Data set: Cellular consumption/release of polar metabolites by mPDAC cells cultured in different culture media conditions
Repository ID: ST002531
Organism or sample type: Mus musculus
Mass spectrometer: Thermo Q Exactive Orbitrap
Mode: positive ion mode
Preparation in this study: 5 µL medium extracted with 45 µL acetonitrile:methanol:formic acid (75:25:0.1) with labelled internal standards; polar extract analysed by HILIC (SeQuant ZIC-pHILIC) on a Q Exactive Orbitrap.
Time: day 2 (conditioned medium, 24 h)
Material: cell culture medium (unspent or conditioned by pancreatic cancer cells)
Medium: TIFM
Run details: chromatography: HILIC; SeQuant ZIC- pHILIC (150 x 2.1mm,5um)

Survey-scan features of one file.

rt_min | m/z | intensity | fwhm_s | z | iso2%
2.75 | 222.053 | 1.9e6 | 15 | 1 | -
2.87 | 309.135 | 7.6e6 | 17 | - | -
2.97 | 104.071 | 6.5e6 | 29 | - | -
3.27 | 129.076 | 1.0e7 | 12 | - | -
3.49 | 202.181 | 7.7e6 | 8 | 1 | -
3.51 | 129.076 | 2.0e8 | 4 | - | -
3.51 | 309.134 | 2.8e7 | 7 | - | -
3.51 | 239.140 | 4.9e6 | 16 | 1 | -
3.51 | 124.087 | 4.3e6 | 6 | - | -
3.51 | 208.064 | 2.2e6 | 6 | - | -
3.51 | 308.131 | 2.1e6 | 6 | - | -
3.51 | 190.128 | 1.5e6 | 6 | - | -
3.51 | 256.166 | 1.4e6 | 8 | 1 | -
3.51 | 188.121 | 1.2e6 | 5 | 1 | -
3.51 | 304.301 | 1.1e6 | 60 | 1 | -
3.51 | 141.079 | 1.0e6 | 8 | - | -
3.53 | 123.056 | 6.8e8 | 6 | 1 | -
3.53 | 163.118 | 1.3e7 | 6 | 1 | -
3.53 | 128.072 | 8.3e6 | 6 | - | -
3.53 | 171.150 | 6.4e6 | 12 | 1 | -
3.53 | 131.091 | 5.6e6 | 7 | - | -
3.53 | 164.082 | 4.8e6 | 7 | 1 | -
3.53 | 124.053 | 4.2e6 | 6 | - | -
3.53 | 149.102 | 3.0e6 | 5 | - | -
3.53 | 170.102 | 1.6e6 | 6 | - | -
3.53 | 81.045 | 1.5e6 | 376 | - | -
3.53 | 130.073 | 1.2e6 | 6 | - | -
3.53 | 113.071 | 1.2e6 | 6 | - | -
3.53 | 125.071 | 1.1e6 | 6 | - | -
3.55 | 83.061 | 1.8e6 | 104 | 1 | -
3.55 | 129.082 | 1.2e6 | 8 | - | -
3.57 | 123.042 | 1.2e6 | 10 | - | -
3.59 | 144.983 | 7.9e6 | 6 | 1 | -
3.61 | 196.071 | 2.6e6 | 10 | 1 | -
3.61 | 190.050 | 1.1e6 | 10 | - | -
3.65 | 144.983 | 8.8e6 | 7 | 1 | 36
3.67 | 250.094 | 1.6e6 | 12 | 1 | -
3.69 | 175.109 | 1.4e6 | 10 | - | -
3.77 | 166.072 | 1.2e6 | 11 | - | -
3.91 | 176.038 | 1.1e6 | 15 | 1 | 4
4.08 | 170.082 | 2.7e6 | 13 | 1 | -
4.10 | 150.113 | 2.3e6 | 15 | 1 | -
4.18 | 139.051 | 1.1e6 | 12 | 1 | -
4.22 | 232.155 | 1.1e6 | 16 | 1 | -
4.34 | 104.071 | 7.8e6 | 18 | - | -
4.34 | 234.078 | 1.8e6 | 10 | 1 | 5
4.52 | 283.124 | 2.2e7 | 18 | 1 | 1
4.52 | 282.120 | 1.7e6 | 16 | - | -
4.52 | 146.064 | 1.3e6 | 17 | - | -
4.66 | 104.071 | 5.8e6 | 8 | - | -
4.80 | 120.104 | 1.6e6 | 12 | - | -
4.82 | 325.129 | 2.3e6 | 18 | - | -
4.82 | 115.087 | 2.1e6 | 15 | 1 | -
4.86 | 141.079 | 1.9e7 | 16 | - | -
4.98 | 117.102 | 2.5e6 | 11 | 1 | -
5.02 | 115.070 | 7.6e6 | 6 | - | -
5.08 | 88.076 | 1.7e6 | 31 | 1 | -
5.08 | 86.071 | 1.1e6 | 6 | - | -
5.14 | 114.067 | 4.2e8 | 13 | 1 | -
5.14 | 227.126 | 7.9e7 | 11 | 1 | -
5.14 | 115.064 | 4.2e6 | 15 | 1 | -
5.14 | 149.102 | 1.6e6 | 14 | - | -
5.14 | 228.123 | 1.5e6 | 12 | - | -
5.16 | 117.085 | 8.5e7 | 12 | 1 | -
5.16 | 230.145 | 2.4e7 | 12 | 1 | -
5.16 | 233.163 | 2.1e6 | 11 | 1 | -
5.16 | 83.061 | 1.7e6 | 86 | - | -
5.16 | 333.178 | 1.2e6 | 15 | - | -
5.20 | 220.119 | 2.2e7 | 20 | 1 | 1
5.20 | 229.149 | 3.5e6 | 20 | - | -
5.20 | 136.049 | 1.4e6 | 17 | - | -
5.22 | 166.087 | 4.8e6 | 5 | - | -
5.24 | 114.063 | 5.1e6 | 11 | - | -
5.24 | 114.079 | 1.5e6 | 5 | - | -
5.24 | 114.054 | 1.3e6 | 5 | - | -
5.40 | 338.343 | 1.9e6 | 257 | 1 | -
5.40 | 166.079 | 1.3e6 | 14 | - | -
5.44 | 166.087 | 1.9e8 | 16 | 1 | -
5.44 | 120.081 | 1.6e7 | 16 | 1 | -
5.44 | 175.117 | 2.3e6 | 16 | - | -
5.46 | 212.096 | 2.2e7 | 18 | 1 | 4
5.46 | 207.113 | 3.3e6 | 16 | 1 | -
5.48 | 166.093 | 1.0e6 | 11 | - | -
5.50 | 194.085 | 1.2e6 | 18 | 1 | 6
5.58 | 104.071 | 7.3e6 | 37 | - | -
5.58 | 182.103 | 3.3e6 | 18 | 1 | 2
5.58 | 165.076 | 1.2e6 | 16 | - | -
5.72 | 150.086 | 2.1e6 | 19 | - | -
5.74 | 302.125 | 4.6e6 | 14 | 1 | -
5.78 | 144.066 | 1.8e6 | 18 | - | -
5.80 | 200.055 | 3.8e6 | 23 | - | -
5.82 | 137.040 | 3.7e6 | 7 | - | -
5.82 | 250.105 | 2.2e6 | 15 | 1 | -
5.82 | 137.061 | 1.4e6 | 17 | - | -
5.84 | 137.038 | 1.4e6 | 18 | - | -
5.86 | 159.028 | 2.6e7 | 21 | 1 | -
5.86 | 364.137 | 2.2e6 | 13 | 1 | -
5.88 | 273.085 | 2.1e7 | 13 | 1 | -
5.88 | 295.067 | 9.8e6 | 14 | 1 | -
5.88 | 345.088 | 2.4e6 | 29 | 1 | -
5.88 | 175.002 | 2.2e6 | 20 | 1 | -
5.88 | 278.102 | 1.4e6 | 12 | - | -
5.88 | 112.051 | 1.1e6 | 17 | - | -
5.90 | 137.046 | 6.9e8 | 18 | 1 | -
5.90 | 138.050 | 3.8e7 | 18 | 1 | -
5.90 | 142.063 | 2.6e7 | 13 | - | -
5.90 | 240.110 | 1.2e7 | 19 | 1 | -
5.90 | 138.043 | 8.9e6 | 18 | 1 | -
5.90 | 130.159 | 4.4e6 | 26 | 1 | -
5.90 | 228.098 | 2.7e6 | 17 | 1 | -
5.92 | 154.073 | 9.3e6 | 17 | 1 | -
5.94 | 178.073 | 4.4e6 | 20 | - | -
5.94 | 137.042 | 3.8e6 | 9 | - | -
5.94 | 83.061 | 1.7e6 | 110 | - | -
5.96 | 137.041 | 4.5e6 | 15 | - | -
5.96 | 137.053 | 2.4e6 | 15 | - | -
5.96 | 137.029 | 1.0e6 | 20 | - | -
5.96 | 137.066 | 1.0e6 | 8 | - | -
5.98 | 137.051 | 4.3e6 | 17 | - | -
6.08 | 268.141 | 5.7e7 | 14 | 1 | 1
6.10 | 273.158 | 1.8e6 | 14 | 1 | -
6.10 | 172.134 | 1.5e6 | 97 | 1 | -
6.12 | 132.095 | 1.2e6 | 6 | - | -
6.14 | 138.122 | 2.5e6 | 15 | - | -
6.16 | 209.093 | 2.3e6 | 15 | 1 | -
6.18 | 132.102 | 4.0e8 | 15 | 1 | -
6.18 | 133.106 | 2.8e7 | 14 | 1 | -
6.18 | 173.129 | 5.9e6 | 15 | 1 | -
6.18 | 370.234 | 1.8e6 | 13 | 1 | -
6.19 | 212.096 | 2.6e7 | 18 | 1 | 4
6.19 | 86.097 | 1.3e7 | 9 | 1 | -
6.19 | 219.126 | 2.2e6 | 15 | - | -
6.19 | 194.085 | 1.6e6 | 16 | 1 | -
6.21 | 132.107 | 3.2e6 | 15 | - | -
6.21 | 132.117 | 1.3e6 | 5 | - | -
6.39 | 204.134 | 5.3e6 | 15 | - | -
6.39 | 204.096 | 1.6e6 | 8 | - | -
6.43 | 204.124 | 6.4e8 | 15 | 1 | 1
6.43 | 205.122 | 2.0e6 | 15 | - | -
6.45 | 85.029 | 2.1e6 | 14 | - | -
6.45 | 162.077 | 2.1e6 | 14 | - | -
6.47 | 114.067 | 3.6e6 | 5 | - | -
6.47 | 185.165 | 2.4e6 | 25 | 1 | -
6.47 | 204.145 | 1.1e6 | 12 | - | -
6.47 | 204.150 | 1.1e6 | 12 | - | -
6.47 | 204.105 | 1.0e6 | 8 | - | -
6.49 | 167.093 | 9.9e6 | 14 | - | -
6.49 | 116.064 | 1.3e6 | 12 | - | -
6.49 | 127.073 | 1.0e6 | 12 | - | -
6.53 | 218.114 | 3.4e6 | 14 | - | -
6.53 | 204.154 | 1.3e6 | 9 | - | -
6.53 | 204.098 | 1.1e6 | 9 | - | -
6.55 | 138.123 | 3.0e6 | 18 | - | -
6.55 | 132.106 | 1.3e6 | 19 | - | -
6.57 | 104.071 | 8.0e6 | 52 | - | -
6.57 | 168.097 | 3.7e6 | 14 | - | -
6.59 | 118.089 | 2.3e7 | 13 | - | -
6.59 | 133.106 | 1.5e7 | 17 | 1 | -
6.59 | 114.066 | 3.2e6 | 5 | - | -
6.59 | 132.097 | 1.9e6 | 12 | - | -
6.59 | 132.098 | 1.3e6 | 7 | - | -
6.61 | 118.082 | 9.6e6 | 15 | - | -
6.63 | 118.071 | 2.1e6 | 8 | - | -
6.63 | 159.507 | 1.1e6 | 12 | - | -
6.65 | 119.084 | 5.5e6 | 13 | - | -
6.65 | 176.140 | 2.1e6 | 14 | - | -
6.67 | 118.087 | 1.8e9 | 13 | 1 | -
6.67 | 235.166 | 1.5e7 | 10 | 1 | -
6.67 | 404.171 | 1.5e6 | 11 | - | -
6.69 | 269.089 | 1.7e7 | 18 | 1 | -
6.69 | 400.184 | 2.7e6 | 12 | 1 | -
6.71 | 118.092 | 1.4e7 | 7 | 1 | 52
6.71 | 273.077 | 1.0e7 | 17 | 1 | -
6.71 | 141.034 | 8.6e6 | 19 | 1 | -
6.71 | 118.093 | 4.6e6 | 11 | - | -
6.71 | 291.071 | 4.1e6 | 18 | - | -
6.71 | 118.096 | 3.8e6 | 10 | - | -
6.71 | 295.059 | 2.5e6 | 15 | 1 | -
6.71 | 118.078 | 2.3e6 | 13 | - | -
6.73 | 118.081 | 6.0e6 | 8 | - | -
6.81 | 332.097 | 1.2e6 | 17 | - | -
6.83 | 133.072 | 2.0e7 | 12 | - | -
6.83 | 155.054 | 9.9e6 | 14 | 1 | -
6.85 | 119.090 | 2.5e7 | 6 | - | -
6.86 | 150.059 | 1.6e8 | 18 | 1 | 5
6.86 | 104.053 | 1.4e6 | 17 | - | -
6.90 | 133.032 | 2.1e7 | 15 | 1 | 4
6.90 | 155.076 | 2.5e6 | 15 | - | -
6.90 | 150.065 | 1.2e6 | 15 | - | -
6.94 | 205.098 | 3.1e7 | 18 | 1 | -
6.96 | 186.088 | 2.3e7 | 21 | 1 | 1
6.96 | 188.071 | 1.9e7 | 19 | 1 | 1
7.08 | 104.071 | 1.1e7 | 21 | - | -
7.20 | 135.067 | 2.7e6 | 20 | - | -
7.22 | 244.093 | 3.7e7 | 16 | 1 | 1
7.22 | 130.050 | 5.7e6 | 23 | 1 | -
7.22 | 112.051 | 4.1e6 | 12 | 1 | -
7.22 | 487.180 | 1.6e6 | 12 | 1 | 5
7.30 | 112.051 | 2.9e6 | 10 | - | -
7.32 | 165.097 | 1.3e7 | 13 | - | -
7.32 | 147.086 | 4.5e6 | 13 | - | -
7.38 | 189.088 | 6.8e6 | 10 | 1 | -
7.38 | 211.070 | 3.1e6 | 8 | 1 | -
7.46 | 139.051 | 6.9e6 | 8 | 1 | -
7.46 | 190.108 | 5.6e6 | 86 | - | -
7.46 | 152.057 | 2.0e6 | 16 | 1 | -
7.48 | 104.071 | 1.3e7 | 8 | - | -
7.52 | 130.087 | 2.6e7 | 5 | - | -
7.54 | 104.071 | 1.1e7 | 6 | - | -
7.54 | 163.081 | 2.5e6 | 12 | - | -
7.58 | 261.091 | 1.1e6 | 12 | 1 | -
7.60 | 265.159 | 6.1e6 | 12 | - | -
7.60 | 263.153 | 1.1e6 | 12 | - | -
7.62 | 130.087 | 4.7e7 | 6 | 1 | -
7.62 | 72.081 | 5.3e6 | 6 | - | -
7.62 | 136.107 | 1.7e6 | 14 | - | -
7.68 | 88.076 | 1.3e6 | 80 | - | -
7.70 | 118.087 | 1.5e8 | 13 | 1 | -
7.70 | 119.090 | 8.2e6 | 12 | 1 | -
7.70 | 72.081 | 7.0e6 | 8 | 1 | -
7.70 | 123.103 | 5.3e6 | 12 | - | -
7.70 | 159.113 | 2.6e6 | 13 | 1 | -
7.72 | 171.113 | 7.2e6 | 160 | - | -
7.72 | 251.119 | 4.8e6 | 11 | - | -
7.82 | 246.109 | 7.4e6 | 14 | 1 | -
7.92 | 122.082 | 5.2e6 | 6 | - | -
7.94 | 70.065 | 1.1e7 | 5 | - | -
7.94 | 74.079 | 3.6e6 | 6 | - | -
7.96 | 183.116 | 9.0e6 | 13 | - | -
7.98 | 116.067 | 3.9e6 | 11 | - | -
8.02 | 116.071 | 6.5e8 | 13 | 1 | -
8.02 | 121.088 | 2.9e8 | 13 | 1 | -
8.02 | 70.065 | 1.3e7 | 9 | 1 | -
8.02 | 120.084 | 9.3e6 | 13 | - | -
8.02 | 74.079 | 4.7e6 | 5 | - | -
8.02 | 236.151 | 4.6e6 | 11 | 1 | -
8.04 | 231.135 | 5.3e6 | 9 | 1 | -
8.04 | 157.098 | 4.3e6 | 15 | - | -
8.04 | 117.068 | 2.1e6 | 12 | - | -
8.04 | 162.114 | 2.0e6 | 14 | - | -
8.04 | 327.159 | 1.4e6 | 14 | 1 | -
8.06 | 116.067 | 3.1e6 | 14 | - | -
8.06 | 116.060 | 1.2e6 | 11 | - | -
8.08 | 122.081 | 9.8e6 | 14 | 1 | -
8.12 | 438.228 | 1.4e6 | 9 | - | -
8.14 | 189.124 | 5.7e6 | 12 | - | -
8.14 | 83.061 | 1.6e6 | 86 | - | -
8.14 | 197.151 | 1.3e6 | 13 | - | -
8.16 | 323.164 | 2.6e6 | 12 | - | -
8.16 | 510.218 | 2.2e6 | 9 | - | -
8.16 | 158.093 | 1.9e6 | 13 | - | -
8.16 | 155.093 | 1.4e6 | 19 | - | -
8.16 | 175.120 | 1.2e6 | 13 | - | -
8.16 | 509.222 | 1.1e6 | 9 | - | -
8.18 | 345.146 | 2.2e7 | 11 | 1 | 3
8.18 | 105.043 | 2.7e6 | 16 | - | -
8.18 | 339.195 | 2.0e6 | 12 | - | -
8.18 | 361.120 | 1.2e6 | 9 | - | -
8.18 | 179.072 | 1.1e6 | 14 | - | -
8.20 | 340.191 | 9.0e6 | 12 | - | -
8.20 | 344.151 | 4.7e6 | 11 | - | -
8.20 | 194.085 | 1.6e6 | 24 | 1 | -
8.20 | 504.239 | 1.1e6 | 9 | 1 | -
8.20 | 191.112 | 1.0e6 | 19 | - | -
8.22 | 182.082 | 3.9e7 | 14 | 1 | -
8.22 | 180.075 | 3.7e7 | 14 | - | -
8.22 | 212.096 | 3.4e7 | 50 | 1 | 4
8.22 | 234.078 | 4.1e6 | 18 | 1 | 5
8.22 | 221.102 | 2.2e6 | 13 | - | -
8.22 | 279.094 | 1.7e6 | 20 | - | -
8.24 | 136.076 | 4.1e6 | 13 | 1 | -
8.24 | 165.055 | 3.9e6 | 13 | 1 | -
8.26 | 284.049 | 2.1e6 | 21 | - | -
8.41 | 162.132 | 1.4e6 | 11 | - | -
8.43 | 162.138 | 1.1e6 | 13 | - | -
8.47 | 162.113 | 1.2e9 | 13 | 1 | -
8.47 | 163.110 | 3.2e6 | 14 | - | -
8.47 | 194.118 | 1.8e6 | 157 | - | -
8.51 | 162.133 | 2.1e6 | 5 | - | -
8.53 | 162.091 | 1.4e6 | 12 | - | -
8.57 | 144.102 | 7.8e6 | 13 | 1 | -
8.59 | 399.177 | 1.2e6 | 14 | - | -
8.61 | 162.107 | 2.3e6 | 5 | - | -
8.63 | 385.130 | 1.6e6 | 14 | - | -
8.69 | 171.071 | 2.1e7 | 12 | - | -
8.69 | 104.071 | 2.0e7 | 40 | 1 | -
8.69 | 166.054 | 1.0e7 | 13 | 1 | 4
8.75 | 246.109 | 2.0e7 | 16 | 1 | 1
8.75 | 106.087 | 1.6e6 | 19 | 1 | 91
8.79 | 104.071 | 1.9e7 | 14 | - | -
8.81 | 204.099 | 4.7e6 | 14 | 1 | -
8.81 | 235.121 | 1.7e6 | 12 | - | -
8.85 | 83.061 | 1.1e6 | 17 | - | -
8.93 | 90.055 | 2.8e6 | 5 | - | -
8.99 | 122.073 | 1.4e6 | 5 | - | -
9.01 | 90.055 | 4.5e6 | 6 | 1 | -
9.01 | 276.197 | 1.3e6 | 57 | - | -
9.03 | 258.111 | 4.0e6 | 12 | 1 | 1
9.11 | 124.071 | 1.8e6 | 6 | - | -
9.13 | 713.068 | 1.6e6 | 14 | 1 | 77
9.13 | 711.071 | 1.4e6 | 14 | 1 | -
9.17 | 120.066 | 1.1e6 | 4 | - | -
9.23 | 180.108 | 2.8e6 | 15 | - | -
9.25 | 137.083 | 1.7e7 | 9 | - | -
9.25 | 130.108 | 4.7e6 | 8 | - | -
9.25 | 102.055 | 1.9e6 | 5 | - | -
9.27 | 148.118 | 2.5e7 | 11 | - | -
9.29 | 104.071 | 8.7e6 | 12 | - | -
9.33 | 120.066 | 9.4e7 | 9 | 1 | 22
9.33 | 124.079 | 6.5e6 | 9 | - | -
9.33 | 74.060 | 1.9e6 | 7 | - | -
9.35 | 156.077 | 2.4e8 | 9 | 1 | -
9.35 | 162.097 | 6.7e7 | 9 | - | -
9.35 | 102.055 | 2.8e6 | 7 | - | -
9.35 | 110.072 | 2.4e6 | 9 | - | -
9.35 | 161.094 | 2.3e6 | 9 | - | -
9.35 | 157.074 | 2.1e6 | 9 | - | -
9.35 | 83.061 | 1.6e6 | 30 | - | -
9.35 | 115.088 | 1.3e6 | 9 | - | -
9.37 | 124.071 | 6.3e6 | 20 | - | -
9.37 | 178.059 | 1.9e6 | 8 | - | -
9.37 | 88.076 | 1.3e6 | 20 | - | -
9.39 | 336.088 | 2.6e6 | 7 | - | -
9.41 | 90.055 | 1.5e7 | 5 | - | -
9.41 | 159.511 | 1.5e6 | 5 | - | -
9.43 | 280.093 | 3.2e6 | 18 | - | -
9.45 | 132.062 | 2.1e7 | 7 | - | -
9.45 | 86.097 | 2.0e6 | 20 | - | -
9.45 | 188.443 | 1.7e6 | 5 | - | -
9.45 | 85.260 | 1.1e6 | 6 | - | -
9.47 | 258.111 | 2.4e8 | 15 | 1 | 2
9.47 | 132.070 | 1.9e7 | 19 | - | -
9.47 | 284.107 | 5.6e6 | 14 | - | -
9.47 | 87.079 | 4.7e6 | 8 | - | -
9.47 | 362.085 | 4.2e6 | 18 | - | -
9.47 | 350.419 | 1.6e6 | 13 | - | -
9.47 | 89.217 | 1.2e6 | 21 | - | -
9.48 | 132.081 | 4.4e7 | 15 | - | -
9.48 | 424.005 | 3.4e6 | 9 | - | -
9.48 | 128.710 | 1.8e6 | 18 | - | -
9.48 | 192.272 | 1.7e6 | 21 | - | -
9.48 | 184.731 | 1.6e6 | 14 | - | -
9.48 | 384.581 | 1.6e6 | 21 | - | -
9.48 | 301.950 | 1.4e6 | 21 | - | -
9.50 | 133.074 | 7.0e7 | 20 | - | -
9.50 | 90.055 | 4.6e7 | 6 | - | -
9.50 | 132.091 | 9.5e6 | 15 | - | -
9.50 | 553.808 | 3.1e6 | 8 | - | -
9.50 | 523.462 | 2.4e6 | 15 | - | -
9.50 | 197.556 | 2.2e6 | 15 | - | -
9.50 | 256.782 | 2.0e6 | 14 | - | -
9.50 | 250.889 | 1.7e6 | 20 | - | -
9.50 | 506.439 | 1.6e6 | 13 | - | -
9.50 | 162.562 | 1.5e6 | 17 | - | -
9.50 | 108.151 | 1.4e6 | 8 | - | -
9.50 | 688.071 | 1.3e6 | 8 | - | -
9.50 | 86.032 | 1.1e6 | 12 | - | -
9.52 | 133.080 | 3.1e8 | 20 | 1 | -
9.52 | 263.147 | 9.3e7 | 13 | 1 | -
9.52 | 266.138 | 8.4e6 | 15 | - | -
9.52 | 389.180 | 6.5e6 | 9 | - | -
9.52 | 865.324 | 3.0e6 | 12 | - | -
9.52 | 188.446 | 2.7e6 | 14 | - | -
9.52 | 159.566 | 2.3e6 | 8 | - | -
9.52 | 224.269 | 2.0e6 | 6 | - | -
9.52 | 85.206 | 1.8e6 | 5 | - | -
9.52 | 98.822 | 1.7e6 | 19 | - | -
9.52 | 205.905 | 1.5e6 | 8 | - | -
9.52 | 168.775 | 1.5e6 | 20 | - | -
9.52 | 97.533 | 1.3e6 | 21 | - | -
9.52 | 264.964 | 1.3e6 | 19 | - | -
9.52 | 206.249 | 1.2e6 | 9 | - | -
9.52 | 88.782 | 1.2e6 | 15 | - | -
9.52 | 106.000 | 1.1e6 | 20 | - | -
9.54 | 132.077 | 7.1e9 | 20 | 1 | -
9.54 | 72.056 | 4.2e6 | 11 | - | -
9.54 | 638.048 | 3.9e6 | 12 | - | -
9.54 | 865.305 | 3.1e6 | 8 | - | -
9.54 | 469.814 | 2.0e6 | 17 | - | -
9.54 | 221.040 | 1.6e6 | 21 | - | -
9.54 | 107.608 | 1.6e6 | 19 | - | -
9.54 | 237.907 | 1.5e6 | 19 | - | -
9.54 | 320.608 | 1.4e6 | 14 | - | -
9.54 | 75.487 | 1.4e6 | 19 | - | -
9.54 | 81.562 | 1.3e6 | 14 | - | -
9.54 | 74.853 | 1.3e6 | 14 | - | -
9.54 | 98.002 | 1.2e6 | 24 | - | -
9.54 | 102.889 | 1.1e6 | 14 | - | -
9.56 | 159.508 | 4.7e6 | 19 | - | -
9.56 | 335.022 | 3.0e6 | 6 | - | -
9.56 | 662.516 | 2.2e6 | 21 | - | -
9.56 | 216.327 | 2.1e6 | 17 | - | -
9.56 | 245.197 | 1.9e6 | 15 | - | -
9.56 | 294.449 | 1.6e6 | 13 | - | -
9.56 | 211.764 | 1.6e6 | 13 | - | -
9.56 | 74.228 | 1.6e6 | 22 | - | -
9.56 | 411.560 | 1.6e6 | 14 | - | -
9.56 | 119.963 | 1.4e6 | 20 | - | -
9.56 | 74.221 | 1.3e6 | 18 | - | -
9.56 | 119.329 | 1.3e6 | 24 | - | -
